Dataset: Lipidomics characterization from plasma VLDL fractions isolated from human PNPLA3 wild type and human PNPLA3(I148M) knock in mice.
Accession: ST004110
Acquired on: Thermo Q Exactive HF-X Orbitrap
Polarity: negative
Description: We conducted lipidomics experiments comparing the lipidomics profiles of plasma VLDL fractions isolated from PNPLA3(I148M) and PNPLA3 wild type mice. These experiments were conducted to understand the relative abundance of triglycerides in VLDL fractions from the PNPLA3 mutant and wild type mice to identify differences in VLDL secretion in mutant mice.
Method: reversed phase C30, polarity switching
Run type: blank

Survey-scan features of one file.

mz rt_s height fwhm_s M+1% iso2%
583.530 1489 5.1e5 211 - -
248.941 1489 3.7e5 19 - -
311.169 1490 1.6e5 154 - -
467.447 1491 2.3e5 29 - -
249.006 1494 3.4e5 9 - -
248.904 1497 8.3e5 10 - -
343.087 1497 7.3e5 348 - -
249.049 1497 7.1e5 8 - -
507.207 1497 1.9e5 25 - -
248.953 1498 3.5e5 5 - -
248.945 1498 2.8e5 11 - -
612.564 1498 2.1e5 10 - -
248.937 1499 1.9e5 10 - -
230.986 1503 2.9e5 159 - -
346.872 1503 1.8e5 33 - -
229.044 1504 8.7e6 1087 - -
316.096 1504 3.6e5 259 - -
813.599 1504 2.8e5 295 - -
248.897 1508 6.6e5 11 - -
797.603 1510 2.6e5 17 - -
249.009 1510 1.7e5 9 - -
248.949 1511 2.7e5 12 - -
249.042 1514 5.4e5 10 - -
243.110 1517 2.5e6 456 - -
289.116 1518 1.3e6 393 - -
251.092 1518 4.7e5 10 - -
248.997 1518 2.1e5 14 - -
201.099 1519 4.1e5 22 - -
343.124 1519 3.5e5 12 - -
287.099 1519 3.2e5 12 - -
248.945 1519 2.4e5 10 - -
329.108 1520 9.1e6 8 10 2
215.115 1520 4.6e6 8 7 -
261.121 1520 3.1e6 7 9 -
299.098 1520 6.8e5 7 - -
247.105 1520 6.0e5 82 - -
367.135 1520 5.0e5 12 - -
231.110 1520 3.9e5 6 - -
299.148 1520 2.4e5 8 - -
258.121 1520 2.1e5 7 - -
367.907 1520 2.0e5 11 - -
397.146 1520 1.8e5 8 - -
356.119 1520 1.8e5 7 - -
411.161 1520 1.6e5 9 - -
384.936 1521 1.5e6 6 6 -
452.923 1521 9.5e5 5 10 -
588.899 1521 4.8e5 6 - -
313.163 1521 4.5e5 6 - -
375.164 1521 3.4e5 7 - -
386.130 1521 3.1e5 10 - -
371.901 1521 2.8e5 9 - -
332.922 1521 2.3e5 6 - -
331.973 1521 2.2e5 12 - -
306.919 1521 2.1e5 224 - -
311.098 1521 2.0e5 5 - -
315.143 1521 1.9e5 6 - -
724.875 1521 1.9e5 5 - -
295.016 1521 1.7e5 7 - -
333.153 1521 1.6e5 7 - -
316.948 1522 2.5e6 6 7 -
427.156 1522 8.5e5 7 14 -
359.169 1522 4.7e5 6 - -
656.886 1522 2.7e5 7 - -
415.157 1522 2.7e5 9 - -
303.914 1522 2.6e5 10 - -
430.929 1522 2.2e5 6 - -
355.086 1522 1.9e5 6 - -
400.910 1522 1.9e5 4 - -
272.137 1522 1.9e5 5 - -
439.889 1522 1.9e5 7 - -
229.916 1522 1.7e5 11 - -
439.156 1522 1.7e5 7 - -
468.897 1522 1.6e5 6 - -
457.167 1523 8.2e5 7 16 -
343.174 1523 7.0e5 7 12 -
294.954 1523 6.4e5 7 10 19
389.180 1523 5.8e5 5 - -
227.028 1523 4.5e5 9 - -
362.941 1523 4.1e5 7 18 -
362.876 1523 3.8e5 12 31 -
263.985 1523 3.6e5 11 - -
378.919 1523 3.5e5 6 - -
299.919 1523 2.9e5 98 - -
357.153 1523 2.5e5 10 - -
443.151 1523 2.4e5 10 - -
371.169 1523 2.2e5 8 - -
327.143 1523 2.0e5 6 - -
446.906 1523 1.9e5 8 - -
347.169 1523 1.8e5 8 - -
341.158 1523 1.7e5 9 - -
264.934 1523 1.7e5 8 - -
226.966 1524 1.2e6 7 14 13
242.944 1524 9.0e5 7 - -
310.931 1524 5.2e5 7 - -
296.135 1524 1.9e5 4 - -
254.991 1526 5.0e5 8 - -
306.106 1528 1.8e5 28 - -
235.926 1529 9.5e6 4 4 1
231.932 1529 4.1e6 4 - -
225.897 1529 1.9e6 5 - -
352.854 1529 1.3e6 5 - -
348.860 1529 1.2e6 5 - -
215.868 1529 1.2e6 5 - -
500.785 1529 9.9e5 5 - -
233.931 1529 8.1e5 4 - -
239.949 1529 7.4e5 5 - -
217.865 1529 6.3e5 5 - -
227.894 1529 5.7e5 5 - -
346.873 1529 5.2e5 3 - -
232.931 1529 4.7e5 4 - -
557.834 1529 4.6e5 5 - -
257.939 1529 4.6e5 10 - -
207.931 1529 4.5e5 4 - -
348.870 1529 4.5e5 3 - -
390.871 1529 3.3e5 4 - -
205.839 1529 2.8e5 4 - -
207.836 1529 2.8e5 4 - -
317.966 1529 2.5e5 6 - -
250.981 1529 2.4e5 9 - -
247.983 1529 2.2e5 7 - -
229.937 1529 1.8e5 9 - -
471.943 1531 3.7e5 13 - -
212.911 1531 1.8e5 16 - -
249.002 1531 1.8e5 24 - -
249.045 1534 4.1e5 10 - -
248.905 1534 2.6e5 13 - -
372.902 1541 1.7e5 30 - -
242.944 1542 3.8e5 41 - -
304.914 1543 4.7e5 29 8 -
225.897 1543 1.9e5 4 - -
248.985 1546 3.4e5 49 - -
225.897 1550 6.0e5 4 - -
215.868 1550 3.8e5 6 - -
248.958 1550 3.0e5 22 - -
249.042 1550 2.8e5 10 - -
217.865 1550 2.1e5 6 - -
249.046 1562 2.8e5 20 - -
249.042 1570 2.1e5 14 - -
248.902 1593 2.5e5 10 - -
249.048 1597 2.5e5 11 - -
248.985 1600 2.3e5 12 - -
248.898 1608 2.1e5 8 - -
249.044 1609 2.6e5 11 - -
200.919 1613 1.7e5 71 - -
248.985 1619 3.2e5 9 - -
248.901 1619 2.7e5 12 - -
248.905 1625 1.8e5 5 - -
248.901 1638 3.1e5 13 - -
248.900 1648 3.7e5 14 - -
248.964 1654 2.1e5 14 - -
249.041 1654 1.8e5 5 - -
248.954 1659 1.7e5 7 - -
249.049 1660 3.4e5 19 - -
248.904 1661 2.9e5 8 - -
248.897 1664 2.1e5 4 - -
249.041 1667 2.0e5 6 - -
248.901 1668 3.8e5 6 - -
248.898 1671 3.4e5 6 - -
248.906 1673 1.9e5 5 - -
231.932 1676 1.1e6 4 - -
249.046 1676 4.3e5 9 - -
249.042 1681 2.7e5 5 - -
249.049 1684 3.0e5 5 - -
248.902 1685 4.3e5 13 - -
249.006 1687 1.7e5 27 - -
249.045 1693 4.3e5 10 - -
248.993 1693 2.5e5 80 - -
248.901 1699 4.5e5 21 - -
248.953 1708 1.9e5 4 - -
249.042 1709 3.2e5 19 - -
248.904 1719 3.7e5 5 - -
248.897 1722 3.4e5 7 - -
231.932 1724 8.5e5 4 - -
